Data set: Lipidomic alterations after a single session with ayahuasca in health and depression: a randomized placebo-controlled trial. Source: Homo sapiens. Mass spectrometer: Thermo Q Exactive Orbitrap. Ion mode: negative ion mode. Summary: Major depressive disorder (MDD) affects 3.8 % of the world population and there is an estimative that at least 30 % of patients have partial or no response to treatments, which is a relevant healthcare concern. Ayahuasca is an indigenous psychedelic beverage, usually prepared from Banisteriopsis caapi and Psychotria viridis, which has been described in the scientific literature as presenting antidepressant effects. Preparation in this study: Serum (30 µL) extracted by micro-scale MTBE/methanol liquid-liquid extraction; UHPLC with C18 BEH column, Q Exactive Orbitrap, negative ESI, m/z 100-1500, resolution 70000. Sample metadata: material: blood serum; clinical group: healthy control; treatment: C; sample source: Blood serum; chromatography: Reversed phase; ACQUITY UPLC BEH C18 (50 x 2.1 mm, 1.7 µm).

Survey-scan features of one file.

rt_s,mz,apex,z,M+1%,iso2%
472,224.0234,1.0e5,-,-,-
472,171.0664,7.4e4,-,-,-
472,359.2078,7.3e4,-,-,-
473,474.8534,1.4e5,-,-,-
473,375.2029,8.4e4,-,-,-
473,408.8697,8.4e4,-,-,-
473,316.9249,7.6e4,-,-,-
473,567.2245,2.8e5,-,-,-
473,279.9180,2.4e5,-,-,-
473,245.1032,8.1e4,-,-,-
473,251.1483,6.5e4,-,-,-
473,549.2592,6.4e4,-,-,-
474,494.8276,8.5e4,-,-,-
474,563.2748,7.2e4,-,-,-
475,467.2864,2.1e5,-,-,-
475,298.1566,1.4e5,-,-,-
475,778.5873,1.2e5,-,-,-
475,129.0194,1.1e5,-,-,-
475,625.2372,9.9e4,-,-,-
475,225.1134,8.3e4,-,-,-
476,465.5826,1.1e5,-,-,-
476,213.0156,1.0e5,-,-,-
476,159.1026,9.3e4,-,-,-
476,572.8047,9.0e4,-,-,-
476,131.0614,8.6e4,-,-,-
476,471.2622,7.5e4,-,-,-
476,371.1707,7.3e4,-,-,-
476,213.1134,6.6e4,-,-,-
476,271.1190,1.3e5,-,-,-
476,125.9002,1.1e5,-,-,-
476,298.2469,1.0e5,-,-,-
476,435.8609,1.0e5,-,-,-
476,331.1765,9.1e4,-,-,-
477,361.1869,9.4e4,-,-,-
477,598.2195,8.7e4,-,-,-
477,126.9872,7.9e4,-,-,-
477,231.0873,6.9e4,-,-,-
478,379.2522,2.3e5,-,-,-
478,180.0666,1.6e5,-,-,-
478,243.1602,1.0e5,-,-,-
478,376.8915,8.4e4,-,-,-
479,512.8384,1.1e5,-,-,-
479,381.0329,7.2e4,-,-,-
479,229.1080,8.7e4,-,-,-
479,255.9490,8.5e4,-,-,-
480,569.2227,1.1e5,-,-,-
480,283.1918,1.1e5,-,-,-
480,161.0457,9.3e4,-,-,-
480,301.1295,9.1e4,-,-,-
480,283.1553,8.6e4,-,-,-
481,228.0453,1.9e5,-,-,-
481,140.9733,1.2e5,-,-,-
481,438.2775,1.1e5,-,-,-
481,352.9488,8.2e4,-,-,-
481,408.2863,7.2e4,-,-,-
481,315.1812,6.6e4,-,-,-
481,293.9455,6.0e4,-,-,-
482,373.1867,1.2e5,-,-,-
482,229.1444,1.1e5,-,-,-
482,241.1810,1.1e5,-,-,-
482,285.2074,1.0e5,-,-,-
482,819.5943,7.7e4,-,-,-
482,256.9462,7.2e4,-,-,-
482,314.9166,6.8e4,-,-,-
482,331.1767,1.0e5,-,-,-
482,131.0614,9.9e4,-,-,-
482,387.2757,8.1e4,-,-,-
482,229.0447,7.7e4,-,-,-
483,141.0921,1.3e5,-,-,-
483,431.2286,1.1e5,-,-,-
483,217.1082,1.1e5,-,-,-
483,209.0044,1.1e5,-,-,-
484,597.2564,1.3e5,-,-,-
484,224.9930,1.3e5,-,-,-
484,319.0339,1.1e5,-,-,-
484,437.0256,8.7e4,-,-,-
484,396.8771,7.1e4,-,-,-
485,414.8869,2.6e5,-,-,-
485,122.0329,1.4e5,-,-,-
485,155.1078,1.1e5,-,-,-
485,141.0113,2.6e5,-,-,-
485,216.0044,1.7e5,-,-,-
485,479.2874,8.5e4,-,-,-
485,397.3314,8.3e4,-,-,-
485,332.8843,7.8e4,-,-,-
486,186.1136,1.1e5,-,-,-
486,375.1665,8.8e4,-,-,-
486,213.1135,8.6e4,-,-,-
487,452.0733,1.3e5,-,-,-
487,343.1761,1.2e5,-,-,-
487,223.0284,8.8e4,-,-,-
487,351.2209,2.1e5,-,-,-
487,624.2364,1.7e5,-,-,-
487,126.9051,1.6e5,-,-,-
487,127.0400,1.2e5,-,-,-
487,225.1135,9.9e4,-,-,-
487,375.2031,8.6e4,-,-,-
487,363.0426,8.0e4,-,-,-
488,532.2865,1.5e5,-,-,-
488,327.1807,1.5e5,-,-,-
